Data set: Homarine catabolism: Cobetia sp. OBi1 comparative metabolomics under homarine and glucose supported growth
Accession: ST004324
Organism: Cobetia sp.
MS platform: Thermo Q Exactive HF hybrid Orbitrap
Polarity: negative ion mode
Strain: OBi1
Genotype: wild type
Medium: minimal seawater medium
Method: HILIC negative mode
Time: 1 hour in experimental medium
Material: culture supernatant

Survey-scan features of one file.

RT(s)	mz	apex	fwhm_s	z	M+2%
1202	151.062	1.5e5	19	-	-
1202	203.093	1.5e5	10	-	-
1202	101.035	1.2e5	17	-	-
1202	176.046	1.1e5	8	-	-
1202	177.041	1.1e5	14	-	-
1202	142.040	1.0e5	7	-	-
1202	204.089	9.7e4	9	-	-
1202	126.030	9.4e4	51	-	-
1202	102.055	8.5e4	125	-	-
1202	168.041	8.5e4	5	-	-
1202	203.057	7.9e4	17	-	-
1202	218.068	7.9e4	14	-	-
1202	141.030	7.9e4	24	-	-
1202	176.082	7.9e4	11	-	-
1202	229.084	7.5e4	22	-	-
1202	143.036	6.8e4	7	-	-
1203	123.055	5.0e5	14	-	-
1203	171.067	4.9e5	8	1	-
1203	110.035	4.6e5	7	-	-
1203	175.062	4.4e5	7	-	-
1203	121.040	4.4e5	5	-	-
1203	108.019	4.3e5	5	-	-
1203	124.051	4.2e5	12	-	-
1203	189.078	4.2e5	7	-	-
1203	111.055	4.0e5	18	-	-
1203	186.078	3.8e5	4	-	-
1203	162.067	3.8e5	11	-	-
1203	125.035	3.7e5	8	-	-
1203	138.066	3.5e5	8	-	-
1203	147.067	3.5e5	8	-	-
1203	137.035	3.3e5	7	-	-
1203	149.046	3.2e5	7	-	-
1203	160.051	2.8e5	8	-	-
1203	202.073	2.8e5	5	-	-
1203	119.024	2.8e5	6	-	-
1203	144.056	2.6e5	5	-	-
1203	173.046	2.5e5	5	-	-
1203	146.035	2.5e5	5	-	-
1203	140.046	2.4e5	5	-	-
1203	69.008	2.2e5	12	-	-
1203	152.046	2.2e5	11	-	-
1203	172.062	2.2e5	5	-	-
1203	150.030	2.1e5	5	-	-
1203	198.078	2.1e5	5	-	-
1203	138.030	2.1e5	3	-	-
1203	164.046	2.1e5	7	-	-
1203	173.083	2.0e5	5	-	-
1203	94.029	2.0e5	9	-	-
1203	216.089	1.8e5	5	-	-
1203	123.019	1.8e5	9	-	-
1203	84.019	1.7e5	57	-	-
1203	191.057	1.7e5	7	-	-
1203	89.013	1.6e5	5	-	-
1203	184.062	1.6e5	5	-	-
1203	179.057	1.6e5	22	-	-
1203	108.056	1.6e5	5	-	-
1203	135.030	1.6e5	13	-	-
1203	72.008	1.5e5	43	-	-
1203	201.078	1.5e5	7	-	-
1203	120.019	1.5e5	24	-	-
1203	225.089	1.4e5	6	-	-
1203	191.094	1.3e5	9	-	-
1203	158.035	1.3e5	11	-	-
1203	115.014	1.2e5	16	-	-
1203	174.078	1.2e5	9	-	-
1203	162.078	1.0e5	11	-	-
1203	151.051	9.9e4	5	-	-
1203	169.051	9.5e4	10	-	-
1203	200.058	8.7e4	6	-	-
1203	61.036	8.2e4	31	-	-
1203	95.060	8.0e4	11	-	-
1203	217.073	6.7e4	8	-	-
1203	215.083	6.6e4	9	-	-
1203	112.985	6.2e4	17	-	-
1204	61.115	3.2e5	36	-	-
1205	200.997	1.3e5	14	-	-
1205	237.125	7.4e4	23	-	-
1205	198.023	7.3e4	17	-	-
1207	101.023	2.7e5	286	-	-
1207	118.008	2.6e5	121	-	-
1207	143.107	2.0e5	244	-	-
1207	61.017	1.0e5	5	-	-
1207	61.009	9.7e4	7	-	-
1207	107.037	9.4e4	14	-	-
1208	124.051	2.6e5	7	-	-
1208	90.009	2.5e5	5	-	-
1208	99.008	6.5e4	9	-	-
1209	137.046	1.1e5	40	-	-
1209	132.019	7.0e4	4	-	-
1210	204.089	8.8e4	6	-	-
1210	325.185	6.9e4	25	-	-
1212	115.003	6.5e4	8	-	-
1216	146.024	9.4e4	40	-	-
1216	172.976	8.8e4	21	-	-
1216	99.008	8.8e4	13	-	-
1216	284.268	7.2e4	13	-	-
1217	113.023	6.1e4	7	-	-
1219	160.062	9.3e4	12	-	-
1219	214.934	8.0e4	8	-	-
1219	93.017	7.1e4	6	-	-
1219	188.939	6.3e4	16	-	-
1219	138.066	3.1e5	10	-	-
1219	166.062	2.3e5	4	-	-
1219	203.093	1.1e5	22	-	-
1220	154.972	6.3e4	18	-	-
1221	61.017	1.2e5	7	-	-
1223	227.128	1.1e5	36	-	-
1223	117.045	8.1e4	12	-	-
1224	124.051	4.7e5	23	-	-
1224	107.043	3.9e5	26	-	-
1224	162.067	3.7e5	8	-	-
1224	202.073	2.5e5	9	-	-
1224	96.056	2.1e5	13	-	-
1224	89.013	2.0e5	6	-	-
1224	135.055	2.0e5	5	-	-
1224	116.024	1.8e5	13	-	-
1224	138.030	1.6e5	18	-	-
1224	120.019	1.5e5	6	-	-
1224	147.030	1.2e5	8	-	-
1224	162.078	1.0e5	13	-	-
1224	196.062	9.7e4	34	-	-
1224	185.010	8.3e4	11	-	-
1224	230.105	7.5e4	19	-	-
1224	144.975	7.4e4	19	-	-
1224	115.029	7.3e4	8	-	-
1225	61.001	2.5e5	8	-	-
1225	100.039	1.8e5	37	-	-
1225	94.004	1.6e5	9	-	-
1225	178.062	1.6e5	14	-	-
1225	191.093	1.5e5	12	-	-
1225	79.029	1.1e5	11	-	-
1225	135.067	1.1e5	15	-	-
1225	180.077	1.1e5	22	-	-
1225	156.041	1.0e5	14	-	-
1225	117.020	1.0e5	13	-	-
1225	158.035	9.9e4	20	-	-
1225	146.055	9.0e4	15	-	-
1225	176.057	9.0e4	8	-	-
1225	204.089	9.0e4	11	-	-
1225	123.030	8.8e4	7	-	-
1225	177.041	8.4e4	17	-	-
1225	132.019	8.3e4	7	-	-
1225	168.077	8.2e4	9	-	-
1225	211.074	7.9e4	8	-	-
1225	95.060	7.9e4	9	-	-
1225	199.062	7.8e4	10	-	-
1225	115.050	7.6e4	14	-	-
1225	232.084	7.2e4	7	-	-
1225	185.046	6.8e4	6	-	-
1225	137.054	6.4e4	8	-	-
1225	159.011	6.4e4	15	-	-
1228	108.019	4.7e5	18	-	-
1228	65.997	4.1e5	18	-	-
1228	152.046	3.3e5	16	-	-
1228	139.050	2.3e5	16	-	-
1228	98.035	1.6e5	18	-	-
1228	104.024	1.5e5	8	-	-
1228	161.083	1.0e5	20	-	-
1228	94.040	8.6e4	9	-	-
1228	111.936	6.1e4	20	-	-
1229	61.017	9.5e4	6	-	-
1229	256.237	9.0e4	51	-	-
1229	143.071	7.3e4	22	-	-
1232	325.185	8.1e4	19	-	-
1232	92.032	7.7e4	19	-	-
1233	107.037	8.8e4	10	-	-
1233	199.074	6.5e4	8	-	-
1233	207.088	8.1e4	14	-	-
1234	140.046	1.9e5	22	-	-
1234	153.030	6.0e4	7	-	-
1235	61.001	2.7e5	14	-	-
1237	141.000	2.8e5	53	-	-
1237	238.095	8.1e4	20	-	-
1238	311.169	8.2e4	10	-	-
1239	199.170	9.0e4	10	-	-
1239	113.023	6.4e4	15	-	-
1241	61.036	9.2e4	7	-	-
1241	112.985	7.7e4	29	-	-
1241	293.176	6.3e4	7	-	-
1242	61.027	1.0e5	27	-	-
1242	183.067	1.0e5	11	-	-
1243	154.971	7.3e4	7	-	-
1243	143.071	7.1e4	7	-	-
1245	256.891	7.7e4	9	-	-
1247	93.008	4.3e5	10	-	-
1247	161.046	3.7e5	10	-	-
1247	187.062	3.4e5	10	-	-
1247	116.024	3.1e5	13	-	-
1247	146.072	2.8e5	9	-	-
1247	140.046	2.6e5	74	-	-
1247	198.078	2.6e5	6	-	-
1247	216.089	2.5e5	14	-	-
1247	190.073	2.5e5	10	-	-
1247	201.078	2.1e5	20	-	-
1247	191.057	2.0e5	27	-	-
1247	120.019	1.9e5	12	-	-
1247	228.089	1.8e5	20	-	-
1247	157.011	1.7e5	20	-	-
1247	117.019	1.7e5	21	-	-
1247	203.057	1.6e5	9	-	-
1247	188.057	1.5e5	9	-	-
1247	176.046	1.3e5	28	-	-
1247	174.078	1.3e5	40	-	-
1247	226.074	1.2e5	12	-	-
1247	230.105	1.1e5	17	-	-
1247	158.072	1.1e5	13	-	-
1247	172.051	1.0e5	6	-	-
1247	135.019	1.0e5	57	-	-
1247	241.085	9.1e4	12	-	-
1247	115.029	9.0e4	11	-	-
1247	204.089	8.9e4	25	-	-
1247	238.095	8.7e4	19	-	-
1247	168.077	6.8e4	10	-	-
1247	135.035	6.5e4	12	-	-
1247	189.078	3.7e5	11	-	-
1247	119.024	3.7e5	10	-	-
1247	149.046	3.4e5	10	-	-
1247	160.051	3.4e5	5	-	-
1247	137.035	3.1e5	10	-	-
1247	173.046	3.0e5	13	-	-
1247	146.035	2.8e5	6	-	-
1247	202.073	2.7e5	11	-	-
1247	172.062	2.6e5	18	-	-
1247	164.046	2.6e5	10	-	-
1247	133.040	2.4e5	10	-	-
1247	89.013	2.2e5	11	-	-
1247	121.029	2.1e5	87	-	-
1247	150.030	1.9e5	9	-	-
1247	200.057	1.6e5	10	-	-
1247	174.067	1.6e5	13	-	-
1247	205.073	1.5e5	6	-	-
1247	142.040	1.4e5	8	-	-
1247	164.082	1.4e5	30	-	-
1247	225.089	1.4e5	11	-	-
1247	151.051	1.4e5	33	-	-
1247	255.100	1.1e5	11	-	-
1247	227.125	1.1e5	15	-	-
1247	84.027	1.1e5	80	-	-
1247	117.045	1.1e5	8	-	-
1247	169.051	9.4e4	16	-	-
1247	180.077	9.1e4	20	-	-
1247	232.084	9.1e4	38	-	-
1247	229.084	9.0e4	8	-	-
1247	143.036	8.7e4	10	-	-
1247	162.078	8.6e4	9	-	-
1247	79.029	8.2e4	7	-	-
1247	177.041	8.1e4	17	-	-
1247	149.035	8.0e4	17	-	-
1247	230.068	8.0e4	7	-	-
1247	259.074	7.6e4	7	-	-
1247	153.030	6.8e4	9	-	-
1247	93.018	6.1e4	7	-	-
1248	262.908	8.6e4	41	-	-
1248	141.066	7.8e4	7	-	-
1248	124.040	7.7e4	16	-	-
1249	94.004	1.9e5	7	-	-
1249	119.060	1.2e5	12	-	-
1249	311.169	1.0e5	32	-	-
1249	165.041	1.0e5	21	-	-
1249	211.063	7.7e4	9	-	-
1249	97.003	6.8e4	19	-	-
1249	127.014	6.0e4	21	-	-
1250	71.013	1.0e5	9	-	-
1250	147.056	7.0e4	13	-	-
1251	203.093	1.2e5	20	-	-
1251	155.045	6.7e4	11	-	-
1251	115.050	6.0e4	11	-	-
1252	110.024	1.4e5	12	-	-
1252	158.035	1.3e5	20	-	-
1252	146.055	1.1e5	31	-	-
1252	61.009	9.1e4	33	-	-
1252	92.032	8.5e4	14	-	-
1252	176.057	8.5e4	19	-	-
1252	126.030	8.1e4	12	-	-
1252	156.041	7.4e4	8	-	-
1252	88.039	7.2e4	13	-	-
1252	112.014	7.0e4	5	-	-
1252	182.057	6.6e4	10	-	-
1252	93.020	6.6e4	7	-	-
1253	149.054	9.1e4	16	-	-
1253	166.957	8.4e4	9	-	-
1253	198.023	7.6e4	10	-	-
1253	159.011	6.2e4	13	-	-
1255	82.960	6.9e4	38	-	-
1256	63.961	7.1e4	6	-	-
1257	212.876	1.5e5	40	-	-
1257	104.024	1.2e5	26	-	-
1257	85.028	9.8e4	76	-	-
1257	121.059	7.2e4	8	-	-
1258	158.016	9.2e4	20	-	-
1258	227.126	9.0e4	7	-	-
1258	238.949	8.5e4	20	-	-
1258	117.045	7.8e4	35	-	-
1258	94.040	7.7e4	6	-	-
1258	206.163	6.5e4	16	-	-
1259	214.080	4.7e5	112	-	-
1259	199.170	1.1e5	43	-	-
1260	76.987	3.3e5	8	-	-
1260	76.003	2.4e5	7	-	-
1260	84.019	2.2e5	11	-	-
1260	138.030	2.0e5	14	-	-
1260	160.062	1.3e5	16	-	-
1260	79.029	1.1e5	20	-	-
1260	169.051	1.0e5	44	-	-
1260	196.063	7.8e4	5	-	-
1260	116.034	7.6e4	34	-	-
1260	207.088	7.2e4	8	-	-
1260	185.046	7.0e4	7	-	-
1260	158.072	7.0e4	14	-	-
1261	84.008	2.3e5	101	-	-
1261	87.019	1.7e5	72	-	-
1261	129.055	1.4e5	15	-	-
1261	156.056	1.1e5	24	-	-
1261	255.100	7.7e4	8	-	-
1261	112.051	6.0e4	7	-	-
1262	117.020	1.2e5	20	-	-
1262	107.037	8.8e4	7	-	-
1262	406.903	7.7e4	39	-	-
1262	115.003	6.2e4	34	-	-
1263	61.017	1.5e5	21	-	-
1263	71.013	9.9e4	64	-	-
1264	129.030	1.6e5	16	-	-
1264	227.122	9.5e4	11	-	-
1264	99.008	9.2e4	18	-	-
1264	103.039	7.6e4	39	-	-
1264	124.038	7.2e4	6	-	-
1265	114.019	2.6e5	28	-	-
1265	115.014	9.9e4	56	-	-
1265	61.036	7.2e4	11	-	-
1265	139.937	6.1e4	12	-	-
1266	143.036	6.4e4	10	-	-
1267	168.077	7.4e4	16	-	-
1269	157.011	1.3e5	10	-	-
1269	128.034	1.1e5	54	-	-
1269	141.066	1.1e5	31	-	-
1269	85.040	1.0e5	34	-	-
1269	165.019	1.0e5	32	-	-
1269	149.054	9.8e4	8	-	-
1269	177.041	8.8e4	7	-	-
1269	214.933	7.2e4	16	-	-
1269	176.057	7.1e4	7	-	-
1269	155.045	6.9e4	10	-	-
1270	256.237	8.7e4	29	-	-
1271	101.060	2.0e5	12	-	-
1271	124.059	6.7e4	14	-	-
1272	206.163	8.4e4	7	-	-
1272	127.014	6.4e4	41	-	-
1273	115.039	2.2e5	240	-	-
1274	227.124	9.0e4	11	-	-
1274	166.957	8.1e4	20	-	-
1274	61.009	7.4e4	8	-	-
1274	143.071	7.0e4	20	-	-
1274	284.268	6.6e4	15	-	-
1278	242.105	9.1e4	7	-	-
1278	156.056	8.4e4	29	-	-
1278	162.030	8.0e4	7	-	-
1278	239.105	7.3e4	5	-	-
1278	219.088	7.2e4	15	-	-
1278	162.078	6.2e4	9	-	-
1279	107.037	9.5e4	11	-	-
1279	220.084	7.8e4	10	-	-
1279	97.003	6.9e4	7	-	-
1280	143.035	8.7e4	11	-	-
1280	218.068	7.4e4	6	-	-
1280	158.072	6.8e4	15	-	-
1280	238.095	6.3e4	20	-	-
1280	176.057	6.3e4	8	-	-
1280	176.083	6.2e4	8	-	-
1281	230.105	8.4e4	17	-	-
1282	146.024	7.5e4	8	-	-
1282	124.055	6.1e4	21	-	-
1283	256.891	6.2e4	18	-	-
1284	177.041	1.1e5	25	-	-
1284	117.020	6.4e4	5	-	-
1285	73.028	2.0e5	49	-	-
1286	147.056	7.9e4	14	-	-
1286	153.030	7.5e4	25	-	-
1287	227.123	7.7e4	13	-	-
1288	156.041	7.3e4	16	-	-
1288	61.009	6.4e4	15	-	-
1288	325.185	8.2e4	15	-	-
1289	85.040	9.7e4	21	-	-
1289	207.088	9.2e4	12	-	-
1290	105.045	5.0e5	9	-	-
1290	90.009	4.4e5	7	-	-
1290	97.040	4.4e5	61	-	-
1290	93.008	4.3e5	13	-	-
1290	121.040	4.1e5	31	-	-
1290	111.055	3.4e5	33	-	-
1290	113.035	2.9e5	35	-	-
1290	111.019	2.7e5	29	-	-
1290	87.008	2.6e5	50	-	-
1290	152.046	2.5e5	11	-	-
1290	166.062	2.1e5	21	-	-
1290	76.987	2.0e5	15	-	-
1290	127.050	1.6e5	40	-	-
1290	203.093	1.5e5	23	-	-
1290	157.011	1.4e5	31	-	-
1290	135.030	1.3e5	10	-	-
1290	112.039	1.3e5	40	-	-
